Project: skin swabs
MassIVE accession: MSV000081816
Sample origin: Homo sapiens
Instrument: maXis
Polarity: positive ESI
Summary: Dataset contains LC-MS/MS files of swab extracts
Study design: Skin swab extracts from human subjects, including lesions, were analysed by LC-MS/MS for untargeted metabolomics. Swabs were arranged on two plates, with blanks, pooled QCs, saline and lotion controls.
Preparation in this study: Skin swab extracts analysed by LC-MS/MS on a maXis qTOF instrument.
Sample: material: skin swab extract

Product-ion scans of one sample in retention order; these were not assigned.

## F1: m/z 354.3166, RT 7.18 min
77.004 9 | 99.060 10 | 113.078 9 | 118.029 14 | 127.098 12 | 158.108 11 |
197.018 9 | 223.003 10 | 228.117 9 | 240.053 10 | 295.209 9 | 313.290 42 |
315.165 14 | 330.166 13 | 331.304 46 | 332.311 16 | 352.177 9 | 354.316 100

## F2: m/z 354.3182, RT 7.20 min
95.012 14 | 101.041 15 | 113.074 12 | 181.026 11 | 187.143 10 | 214.112 13 |
228.123 14 | 233.066 11 | 243.205 12 | 253.289 10 | 275.239 15 | 295.318 11 |
313.289 18 | 326.266 11 | 331.299 83 | 332.298 23 | 352.308 12 | 354.320 100

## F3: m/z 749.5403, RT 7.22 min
182.951 1 | 288.143 1 | 347.151 1 | 376.225 1 | 378.328 1 | 401.260 1 |
419.243 1 | 427.262 1 | 434.234 1 | 459.034 1 | 498.306 3 | 546.399 1 |
652.399 1 | 678.950 1 | 746.582 2 | 747.465 1 | 747.583 1 | 749.537 100

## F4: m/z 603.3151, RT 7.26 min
115.070 2 | 127.111 3 | 183.140 2 | 185.183 3 | 259.235 3 | 280.167 3 |
337.228 3 | 338.038 2 | 365.220 2 | 416.239 2 | 440.696 3 | 483.362 9 |
484.363 5 | 523.418 7 | 576.406 3 | 599.885 3 | 601.431 7 | 603.315 100

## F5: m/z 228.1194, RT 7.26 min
159.926 11 | 184.208 10 | 213.109 15 | 228.120 100

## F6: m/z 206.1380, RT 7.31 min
97.037 9 | 102.060 12 | 113.057 9 | 149.107 8 | 158.126 7 | 162.077 6 |
188.123 12 | 206.135 100

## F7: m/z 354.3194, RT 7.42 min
113.073 14 | 115.056 11 | 117.071 12 | 147.080 14 | 190.170 12 | 191.138 11 |
217.192 18 | 243.203 13 | 257.023 11 | 294.873 12 | 313.286 26 | 330.994 13 |
331.265 12 | 331.300 80 | 332.302 23 | 333.313 14 | 337.257 12 | 354.319 100

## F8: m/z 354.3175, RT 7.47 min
97.102 11 | 101.041 8 | 103.059 8 | 113.076 13 | 129.069 11 | 141.116 14 |
148.080 8 | 207.101 7 | 228.124 7 | 234.189 7 | 295.284 10 | 300.793 7 |
313.287 20 | 314.303 7 | 331.307 60 | 332.312 17 | 336.318 7 | 354.317 100

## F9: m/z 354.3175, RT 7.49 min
99.059 10 | 113.077 12 | 117.072 21 | 118.027 8 | 129.073 10 | 131.090 8 |
169.050 7 | 169.138 8 | 172.114 6 | 193.125 6 | 224.978 7 | 228.118 18 |
308.092 10 | 313.289 10 | 314.294 7 | 331.301 64 | 332.301 27 | 354.317 100

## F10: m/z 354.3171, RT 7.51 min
95.014 7 | 97.099 10 | 99.061 13 | 113.082 6 | 147.083 14 | 153.135 6 |
186.953 7 | 311.301 7 | 313.292 18 | 313.319 6 | 324.123 8 | 331.302 54 |
332.309 9 | 333.302 6 | 336.313 6 | 349.311 9 | 352.280 6 | 354.321 100

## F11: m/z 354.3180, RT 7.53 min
90.043 8 | 111.061 6 | 113.056 5 | 118.068 4 | 135.078 6 | 147.078 7 |
156.127 4 | 203.162 5 | 226.102 4 | 229.200 7 | 295.294 6 | 301.255 4 |
302.032 4 | 313.286 10 | 331.303 72 | 332.308 15 | 333.304 5 | 354.317 100

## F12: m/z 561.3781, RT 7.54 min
89.060 8 | 115.075 7 | 133.085 13 | 147.099 13 | 147.121 7 | 177.115 6 |
205.139 9 | 212.202 7 | 229.220 5 | 245.076 6 | 249.184 6 | 250.170 6 |
259.229 6 | 301.710 6 | 351.228 6 | 482.412 7 | 559.417 36 | 561.386 100

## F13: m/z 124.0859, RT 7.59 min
123.073 7 | 123.092 6 | 124.033 8 | 124.086 100 | 124.136 10

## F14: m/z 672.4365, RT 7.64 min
89.058 27 | 157.021 21 | 236.136 20 | 461.272 26 | 469.330 20 | 496.794 25 |
569.326 20 | 569.423 24 | 585.416 23 | 606.394 32 | 607.902 29 | 629.410 28 |
631.391 29 | 657.296 24 | 665.405 31 | 669.950 35 | 670.451 46 | 672.435 100

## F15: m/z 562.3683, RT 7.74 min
89.060 16 | 111.073 12 | 257.236 13 | 283.264 12 | 310.307 15 | 322.242 14 |
329.724 14 | 345.798 15 | 387.275 12 | 426.726 13 | 457.320 14 | 475.310 14 |
518.343 14 | 529.387 14 | 559.875 17 | 560.124 19 | 560.366 18 | 562.371 100

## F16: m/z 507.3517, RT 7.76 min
86.105 41 | 89.060 100 | 124.079 46 | 127.151 42 | 133.082 61 | 134.095 39 |
170.991 42 | 173.133 46 | 174.071 30 | 179.117 30 | 221.143 63 | 232.125 31 |
313.314 47 | 357.337 46 | 364.299 35 | 395.230 74 | 488.331 41 | 504.309 67

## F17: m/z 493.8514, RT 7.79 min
103.073 93 | 111.116 68 | 117.093 69 | 125.130 100 | 127.143 55 | 177.093 42 |
194.143 52 | 205.142 49 | 232.126 55 | 254.136 62 | 313.311 96 | 346.309 58 |
376.202 41 | 469.829 41 | 477.399 41 | 485.333 86 | 485.831 49 | 491.297 43

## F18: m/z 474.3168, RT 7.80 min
89.062 4 | 101.056 5 | 105.090 5 | 125.099 4 | 134.087 4 | 141.156 4 |
207.095 5 | 212.197 5 | 230.218 4 | 243.225 4 | 277.090 4 | 295.100 4 |
322.232 6 | 351.208 5 | 383.268 3 | 463.324 6 | 472.323 4 | 474.311 100

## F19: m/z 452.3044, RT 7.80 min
85.101 4 | 99.130 3 | 111.111 4 | 129.124 3 | 133.085 3 | 144.077 4 |
155.097 3 | 155.182 3 | 166.084 3 | 177.109 4 | 188.105 4 | 329.202 3 |
421.241 3 | 441.314 4 | 441.818 5 | 446.546 3 | 450.423 3 | 452.299 100

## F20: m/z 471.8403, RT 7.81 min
137.123 43 | 177.116 100 | 185.194 74 | 204.054 44 | 214.985 57 | 228.126 35 |
244.233 57 | 254.818 42 | 263.178 46 | 314.339 36 | 427.351 44 | 429.000 7 |
455.345 42 | 470.328 41

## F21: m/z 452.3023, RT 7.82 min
116.079 15 | 165.093 13 | 178.103 12 | 181.198 17 | 201.021 11 | 232.130 9 |
277.204 13 | 287.771 15 | 301.221 11 | 309.072 9 | 329.684 16 | 368.353 11 |
412.818 9 | 436.803 11 | 437.334 8 | 449.799 13 | 450.310 12 | 452.300 100

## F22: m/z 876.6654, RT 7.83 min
145.066 15 | 211.956 16 | 265.152 15 | 266.170 14 | 301.125 14 | 352.180 14 |
354.217 15 | 361.127 14 | 410.306 17 | 514.379 16 | 676.099 16 | 681.055 15 |
777.483 21 | 788.311 19 | 859.621 16 | 873.301 15 | 873.537 21 | 876.663 100

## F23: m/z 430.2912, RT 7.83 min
100.115 6 | 113.132 9 | 130.068 4 | 133.084 15 | 177.114 9 | 206.185 9 |
228.119 6 | 283.260 5 | 286.025 6 | 313.304 4 | 325.136 5 | 349.175 8 |
427.399 10 | 428.388 6 | 430.291 100

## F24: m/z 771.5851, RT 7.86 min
89.060 17 | 117.086 6 | 133.081 13 | 140.067 6 | 221.139 9 | 229.117 8 |
273.215 6 | 291.255 8 | 301.164 9 | 314.312 10 | 357.336 8 | 393.311 8 |
402.363 7 | 561.882 8 | 695.917 8 | 725.452 6 | 727.995 6 | 771.580 100

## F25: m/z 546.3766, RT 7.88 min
127.144 12 | 145.081 17 | 209.054 17 | 210.104 18 | 213.229 11 | 243.237 11 |
271.275 13 | 296.330 26 | 298.346 48 | 350.292 11 | 383.268 14 | 390.214 12 |
393.725 18 | 472.327 12 | 543.435 11 | 544.397 21 | 544.583 11 | 546.381 100

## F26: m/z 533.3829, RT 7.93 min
85.103 3 | 117.090 3 | 176.877 5 | 187.204 3 | 229.225 6 | 242.054 3 |
245.142 4 | 321.256 5 | 337.248 3 | 391.235 3 | 470.405 3 | 476.175 5 |
517.117 3 | 517.295 3 | 531.351 9 | 531.482 4 | 531.845 4 | 533.379 100

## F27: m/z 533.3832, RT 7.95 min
140.067 2 | 185.186 2 | 219.158 2 | 225.184 2 | 275.812 3 | 300.803 3 |
326.973 2 | 328.110 2 | 331.820 2 | 359.218 3 | 373.216 2 | 396.820 2 |
426.797 2 | 447.272 6 | 471.260 2 | 495.898 3 | 530.410 3 | 533.380 100

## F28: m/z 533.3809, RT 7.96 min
80.947 3 | 89.062 4 | 159.136 5 | 164.087 3 | 169.191 4 | 228.123 3 |
235.152 4 | 253.800 3 | 286.714 5 | 287.255 5 | 305.169 3 | 444.788 3 |
447.280 3 | 474.952 3 | 530.409 11 | 531.377 3 | 531.426 7 | 533.383 100

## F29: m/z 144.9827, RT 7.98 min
103.956 13 | 121.965 100 | 144.981 56

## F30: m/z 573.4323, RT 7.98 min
101.074 1 | 103.069 1 | 115.076 1 | 127.148 1 | 129.121 1 | 155.097 1 |
177.109 1 | 229.219 1 | 259.235 1 | 283.172 1 | 295.133 1 | 306.152 1 |
313.299 1 | 316.213 1 | 360.052 1 | 437.305 1 | 570.472 1 | 573.433 100

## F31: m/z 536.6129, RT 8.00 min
213.934 5 | 228.125 6 | 251.047 5 | 257.204 7 | 284.330 6 | 284.997 5 |
287.271 6 | 297.290 4 | 305.154 5 | 385.255 6 | 447.303 5 | 458.782 4 |
483.361 5 | 495.337 5 | 512.834 6 | 533.385 5 | 534.379 18 | 536.608 100

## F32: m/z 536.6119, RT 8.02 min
89.060 6 | 101.055 3 | 134.086 5 | 176.094 4 | 218.056 4 | 223.062 7 |
228.129 4 | 282.276 15 | 284.309 3 | 305.002 4 | 318.795 4 | 350.279 3 |
381.805 4 | 385.365 4 | 455.267 3 | 533.383 9 | 534.384 3 | 536.611 100

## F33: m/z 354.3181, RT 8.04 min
99.062 24 | 102.035 6 | 113.077 25 | 127.089 6 | 145.103 6 | 147.078 12 |
233.185 6 | 298.030 5 | 312.282 5 | 313.285 13 | 329.310 6 | 331.301 77 |
332.305 39 | 333.306 9 | 351.359 6 | 352.209 6 | 352.348 12 | 354.317 100

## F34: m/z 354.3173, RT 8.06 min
77.000 4 | 99.061 8 | 103.034 3 | 118.069 5 | 129.074 8 | 131.116 3 |
147.080 5 | 160.128 4 | 228.118 7 | 251.272 4 | 295.278 5 | 313.288 18 |
314.291 3 | 314.338 5 | 331.302 83 | 332.305 15 | 349.316 7 | 354.318 100

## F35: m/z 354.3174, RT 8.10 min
77.006 4 | 95.012 3 | 99.062 9 | 113.075 4 | 117.073 5 | 118.028 4 |
131.074 4 | 137.133 4 | 285.259 3 | 295.278 3 | 313.293 15 | 329.321 3 |
331.301 56 | 332.264 4 | 332.299 7 | 333.305 6 | 351.315 3 | 354.318 100

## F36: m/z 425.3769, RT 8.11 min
95.083 13 | 119.085 14 | 121.098 19 | 131.069 17 | 161.135 16 | 168.978 18 |
177.168 26 | 189.155 13 | 191.180 15 | 193.206 15 | 205.196 25 | 215.176 13 |
313.246 16 | 389.346 14 | 407.372 17 | 423.303 53 | 423.366 14 | 425.371 100

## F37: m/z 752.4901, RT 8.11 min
89.056 5 | 99.073 4 | 101.064 5 | 133.084 4 | 181.059 3 | 203.047 5 |
221.133 4 | 226.196 4 | 355.229 4 | 365.254 4 | 423.299 5 | 530.619 5 |
563.355 5 | 700.920 5 | 750.020 7 | 750.265 4 | 750.538 8 | 752.491 100

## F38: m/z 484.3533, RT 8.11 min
115.111 54 | 173.151 100 | 214.152 42 | 219.987 24 | 231.184 18 | 233.168 23 |
250.212 25 | 289.240 29 | 291.208 17 | 347.284 27 | 369.799 28 | 422.987 20 |
427.395 21 | 429.283 29 | 466.451 31 | 476.332 19 | 481.370 22 | 482.314 25

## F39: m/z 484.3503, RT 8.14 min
81.030 78 | 99.086 47 | 115.072 48 | 115.110 100 | 133.084 33 | 169.197 51 |
173.153 66 | 174.168 39 | 185.141 36 | 228.124 45 | 231.193 33 | 233.184 48 |
243.173 43 | 289.227 34 | 327.146 49 | 397.741 35 | 429.289 34 | 449.359 35

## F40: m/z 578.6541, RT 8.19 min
117.094 10 | 133.089 10 | 161.114 10 | 175.142 11 | 191.125 11 | 296.329 9 |
298.346 10 | 324.358 8 | 349.162 8 | 359.027 7 | 494.262 7 | 562.889 8 |
565.482 12 | 572.003 7 | 575.386 19 | 576.374 8 | 576.885 9 | 578.657 100

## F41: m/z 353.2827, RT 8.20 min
79.019 9 | 97.048 9 | 97.106 7 | 123.118 7 | 129.074 6 | 151.097 6 |
311.121 4 | 313.224 5 | 313.302 9 | 317.324 6 | 331.125 6 | 331.300 52 |
332.294 5 | 332.326 4 | 335.289 5 | 351.167 4 | 351.297 4 | 353.281 100

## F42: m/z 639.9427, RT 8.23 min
89.058 36 | 103.076 46 | 124.083 38 | 135.049 35 | 140.079 39 | 158.964 37 |
177.107 80 | 237.073 49 | 276.147 43 | 281.245 42 | 288.080 44 | 320.224 34 |
332.288 43 | 341.335 46 | 370.242 51 | 471.377 54 | 638.137 55 | 639.947 100

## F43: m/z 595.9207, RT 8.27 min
87.041 29 | 130.083 32 | 133.085 53 | 175.093 35 | 210.116 41 | 226.102 34 |
265.164 52 | 297.211 29 | 303.198 33 | 336.256 57 | 357.069 60 | 430.956 37 |
538.842 29 | 565.900 31 | 565.930 35 | 588.403 35 | 592.667 44 | 593.675 100

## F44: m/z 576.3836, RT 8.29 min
83.092 3 | 89.060 3 | 133.085 9 | 147.098 3 | 175.116 3 | 177.109 7 |
232.123 2 | 249.158 3 | 298.342 3 | 311.256 3 | 509.297 3 | 543.857 3 |
563.314 3 | 565.388 4 | 566.404 3 | 573.884 6 | 574.412 4 | 576.384 100

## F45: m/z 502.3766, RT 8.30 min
87.051 15 | 115.110 58 | 117.090 100 | 143.973 14 | 173.124 14 | 173.156 50 |
175.130 68 | 189.014 14 | 214.993 14 | 217.162 14 | 233.168 34 | 233.224 14 |
256.959 16 | 347.243 13 | 402.336 18 | 478.867 13 | 499.392 34 | 502.379 13

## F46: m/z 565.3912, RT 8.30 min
89.058 74 | 95.081 65 | 97.100 71 | 117.089 73 | 190.018 82 | 207.067 96 |
253.293 81 | 257.844 100 | 260.098 82 | 265.146 62 | 311.308 92 | 312.354 99 |
333.190 63 | 358.255 70 | 380.768 80 | 404.377 66 | 429.998 74 | 563.165 76

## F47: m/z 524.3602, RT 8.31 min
85.100 9 | 133.082 8 | 144.073 5 | 173.153 9 | 184.083 5 | 188.098 5 |
198.117 6 | 214.151 5 | 243.173 4 | 301.227 4 | 333.189 5 | 358.286 6 |
384.243 5 | 422.234 5 | 439.323 4 | 513.375 11 | 522.590 13 | 524.358 100

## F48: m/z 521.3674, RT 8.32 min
89.058 100 | 115.103 39 | 115.117 32 | 117.089 38 | 133.085 49 | 177.107 98 |
210.117 89 | 214.153 33 | 253.292 37 | 287.133 62 | 320.181 33 | 333.192 53 |
373.208 38 | 395.222 46 | 419.223 37 | 447.395 35 | 463.287 48 | 479.244 35

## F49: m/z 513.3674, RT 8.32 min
81.032 22 | 89.057 25 | 115.112 71 | 117.095 19 | 125.130 19 | 173.152 72 |
175.130 18 | 214.155 50 | 219.123 22 | 231.194 25 | 233.167 17 | 307.247 17 |
347.276 23 | 429.271 18 | 510.338 55 | 510.846 100 | 511.352 34 | 511.863 20

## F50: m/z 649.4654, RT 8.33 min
101.062 4 | 173.074 2 | 217.141 2 | 228.124 2 | 233.176 1 | 255.155 2 |
265.168 1 | 275.104 1 | 311.106 1 | 329.190 2 | 332.213 2 | 359.211 2 |
447.280 1 | 524.367 1 | 571.433 1 | 642.414 1 | 647.631 1 | 649.463 100

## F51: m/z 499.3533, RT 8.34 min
85.102 38 | 89.057 100 | 89.074 26 | 162.061 23 | 175.128 26 | 177.108 74 |
221.133 52 | 233.170 58 | 263.148 29 | 333.195 25 | 373.715 38 | 374.223 25 |
377.220 28 | 416.253 24 | 421.248 43 | 473.416 26 | 475.401 36 | 496.358 26

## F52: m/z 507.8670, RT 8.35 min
80.947 30 | 124.080 29 | 144.072 28 | 155.097 35 | 177.112 62 | 221.138 45 |
228.121 22 | 243.116 29 | 254.137 40 | 256.109 26 | 276.157 28 | 318.098 24 |
346.041 22 | 373.215 50 | 373.712 36 | 422.256 24 | 455.822 30 | 499.354 100

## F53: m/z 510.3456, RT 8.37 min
115.110 20 | 169.189 20 | 177.108 17 | 228.112 16 | 258.792 21 | 279.179 22 |
283.129 17 | 286.077 21 | 333.184 20 | 361.792 16 | 385.960 19 | 387.267 17 |
408.788 21 | 428.754 25 | 499.360 20 | 507.322 21 | 507.856 26 | 510.343 100

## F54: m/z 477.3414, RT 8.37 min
85.101 21 | 89.057 18 | 133.084 100 | 139.049 19 | 144.076 25 | 155.097 29 |
166.094 27 | 177.109 29 | 223.126 18 | 279.202 18 | 292.225 18 | 309.143 24 |
351.197 18 | 377.203 18 | 394.973 23 | 420.366 18 | 463.251 18 | 474.295 23

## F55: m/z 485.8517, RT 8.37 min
89.060 41 | 91.085 60 | 117.964 55 | 166.084 68 | 177.108 45 | 214.177 42 |
253.292 53 | 288.975 72 | 297.237 50 | 309.817 37 | 315.956 50 | 359.160 36 |
384.231 45 | 439.829 48 | 477.392 50 | 477.847 61 | 478.344 100 | 484.346 36

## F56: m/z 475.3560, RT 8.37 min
89.059 25 | 133.088 100 | 166.099 29 | 178.997 36 | 189.014 25 | 206.141 25 |
210.110 30 | 211.059 34 | 265.170 37 | 279.299 38 | 292.979 25 | 293.189 32 |
300.809 25 | 351.147 30 | 385.376 28 | 421.247 25 | 459.262 25 | 473.407 27

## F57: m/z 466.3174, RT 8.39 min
87.039 10 | 133.087 8 | 135.057 7 | 169.196 7 | 177.111 11 | 177.130 16 |
273.058 6 | 284.810 7 | 329.684 9 | 341.336 7 | 377.048 5 | 380.016 7 |
415.242 11 | 435.231 9 | 455.321 6 | 462.928 5 | 464.253 7 | 466.319 100

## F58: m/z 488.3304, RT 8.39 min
80.947 35 | 185.183 27 | 252.019 37 | 308.934 28 | 309.324 24 | 362.118 22 |
375.756 21 | 376.844 20 | 435.221 17 | 463.814 20 | 471.793 27 | 484.376 4 |
488.331 100

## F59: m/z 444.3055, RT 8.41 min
177.113 26 | 204.177 23 | 242.848 19 | 306.060 4 | 309.316 8 | 309.936 15 |
375.830 7 | 404.748 9 | 444.303 100

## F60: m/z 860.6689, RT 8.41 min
89.060 9 | 133.086 25 | 141.153 7 | 142.168 6 | 177.112 15 | 178.114 7 |
229.122 7 | 239.113 8 | 244.846 8 | 262.812 6 | 386.390 8 | 470.967 6 |
567.896 5 | 632.532 6 | 720.598 8 | 785.537 10 | 786.039 8 | 860.667 100
